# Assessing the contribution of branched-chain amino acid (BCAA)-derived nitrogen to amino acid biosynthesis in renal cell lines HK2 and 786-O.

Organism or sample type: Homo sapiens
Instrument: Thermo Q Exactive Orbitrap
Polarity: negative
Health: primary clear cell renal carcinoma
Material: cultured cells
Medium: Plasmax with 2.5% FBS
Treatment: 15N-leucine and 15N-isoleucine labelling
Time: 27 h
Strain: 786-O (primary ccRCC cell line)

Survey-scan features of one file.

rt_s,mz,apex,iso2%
647,429.103,9.8e4,-
647,219.163,7.8e4,-
647,227.128,7.4e4,-
647,215.045,7.1e4,-
647,213.185,6.7e4,-
647,313.973,6.1e4,-
648,121.040,3.7e5,-
648,98.024,2.9e5,-
648,225.098,1.9e5,-
648,133.014,1.6e5,-
648,398.985,1.3e5,-
648,231.023,1.2e5,-
648,102.064,1.1e5,-
648,405.064,1.0e5,-
648,273.991,8.0e4,-
648,465.989,7.3e4,-
648,180.066,7.1e4,-
648,240.044,5.9e4,-
648,412.031,5.6e4,-
649,388.013,3.7e5,-
649,397.987,3.6e5,-
649,80.011,2.4e5,-
649,145.123,1.6e5,-
649,116.071,9.1e4,-
649,78.957,6.8e4,-
649,159.029,6.1e4,-
649,215.092,5.4e4,-
650,116.928,4.9e5,-
650,122.032,1.2e5,-
650,78.959,5.6e4,-
652,301.064,4.8e5,-
652,302.061,2.5e5,-
652,174.035,2.0e5,-
652,132.022,1.1e5,-
652,131.047,9.9e4,-
652,369.067,8.3e4,-
652,75.008,7.6e4,-
652,244.170,6.2e4,-
653,89.037,5.4e5,-
653,144.975,3.2e5,-
653,132.024,2.7e5,-
653,134.061,2.1e5,-
653,94.993,1.3e5,-
653,166.022,8.7e4,-
653,345.028,7.4e4,-
653,211.133,7.0e4,-
653,346.025,5.2e4,-
654,219.170,1.7e5,-
654,215.837,1.2e5,-
654,323.046,9.7e4,-
654,289.043,7.4e4,-
654,207.829,7.4e4,-
655,130.050,7.7e5,36
655,125.900,4.4e5,-
655,131.048,1.8e5,-
655,156.030,1.5e5,-
655,143.915,1.1e5,-
655,219.163,9.7e4,-
655,187.024,8.5e4,-
655,110.024,7.4e4,-
655,173.008,7.0e4,-
655,216.012,6.9e4,-
655,483.076,6.6e4,-
655,219.142,5.9e4,-
655,215.055,5.6e4,-
657,288.046,6.3e5,-
657,89.037,6.2e5,-
657,305.994,5.2e5,-
657,134.034,4.3e5,-
657,155.009,3.9e5,-
657,383.972,3.1e5,-
657,115.920,2.3e5,-
657,115.016,1.9e5,-
657,306.992,1.8e5,-
657,231.955,1.7e5,-
657,194.004,1.6e5,-
657,107.050,1.6e5,-
657,94.993,1.2e5,-
657,99.925,1.2e5,-
657,331.012,1.0e5,-
657,198.864,6.7e4,-
657,478.065,6.6e4,-
657,143.975,6.5e4,-
657,94.977,5.9e4,-
657,307.125,5.8e4,-
658,114.019,6.1e5,-
658,196.069,1.7e5,-
658,187.987,1.6e5,-
658,309.031,1.2e5,-
658,155.071,6.8e4,-
658,187.060,6.4e4,-
658,307.991,6.1e4,-
658,442.068,5.7e4,-
658,141.923,5.6e4,-
658,245.102,5.4e4,-
658,186.040,5.4e4,-
659,103.999,7.0e5,-
659,76.970,3.4e5,-
659,132.045,2.6e5,-
659,160.061,2.0e5,-
659,132.037,1.6e5,-
659,384.970,1.1e5,-
659,142.980,1.1e5,-
659,382.549,1.1e5,-
659,94.029,8.5e4,-
659,272.053,8.4e4,-
659,132.011,8.4e4,-
659,149.060,7.4e4,-
659,329.107,6.7e4,-
659,195.001,5.9e4,-
661,144.110,1.3e5,-
661,130.087,7.4e4,-
661,113.060,6.9e4,-
661,131.988,6.2e4,-
661,213.016,6.0e4,-
661,286.968,5.5e4,-
661,385.969,5.2e4,-
662,474.145,1.5e5,-
662,259.975,1.0e5,-
662,143.034,8.5e4,-
663,235.953,5.2e5,-
663,112.040,2.2e5,-
663,217.007,1.9e5,-
663,205.832,1.4e5,-
663,190.017,1.3e5,-
663,411.088,9.3e4,-
663,219.185,7.9e4,-
663,167.057,7.4e4,-
663,299.968,6.3e4,-
663,237.083,5.8e4,-
663,122.024,5.8e4,-
664,131.035,1.1e5,-
664,348.053,1.0e5,-
664,93.019,6.4e4,-
664,468.128,6.0e4,-
664,219.141,5.6e4,-
664,130.095,5.3e4,-
666,94.993,1.2e5,-
666,231.023,1.1e5,-
666,159.066,8.9e4,-
666,332.858,8.2e4,-
666,281.248,7.9e4,-
666,120.066,7.5e4,-
667,95.980,5.2e5,-
667,121.040,3.2e5,-
667,78.919,1.6e5,-
667,198.953,1.6e5,-
667,219.186,8.4e4,-
667,488.160,7.9e4,-
667,273.991,6.2e4,-
668,137.035,6.2e4,-
669,96.977,3.5e5,-
669,254.881,2.2e5,-
669,80.917,2.0e5,-
669,172.949,6.8e4,-
671,154.062,2.9e5,-
671,104.035,2.2e5,-
671,343.090,7.6e4,-
672,313.930,3.9e5,-
672,404.103,3.5e5,-
672,154.027,3.1e5,-
672,252.883,2.0e5,-
672,78.959,1.1e5,-
672,330.860,7.5e4,-
672,172.965,5.5e4,-
673,164.035,2.6e5,-
673,341.108,1.4e5,-
673,96.984,1.0e5,-
673,236.952,6.6e4,-
673,258.920,6.5e4,-
673,421.034,6.1e4,-
673,260.128,6.0e4,-
673,278.000,5.8e4,-
676,95.980,5.1e5,-
676,76.970,3.4e5,-
676,356.991,1.7e5,-
676,262.144,6.5e4,-
677,182.058,7.2e5,-
677,105.936,6.0e5,-
677,174.954,5.9e5,-
677,144.975,4.2e5,-
677,154.036,1.1e5,-
677,122.985,9.9e4,-
677,140.978,9.6e4,-
677,152.011,8.8e4,-
677,219.185,8.1e4,-
677,175.994,6.1e4,-
677,99.008,6.1e4,-
677,168.049,6.0e4,-
677,168.042,5.8e4,-
678,352.996,4.4e5,48
678,334.125,3.8e5,-
678,140.919,1.3e5,-
678,118.051,9.8e4,-
679,138.019,6.1e5,-
681,103.003,7.4e5,-
681,155.946,1.7e5,-
681,120.045,7.3e4,-
681,314.929,6.4e4,-
682,134.894,6.6e5,-
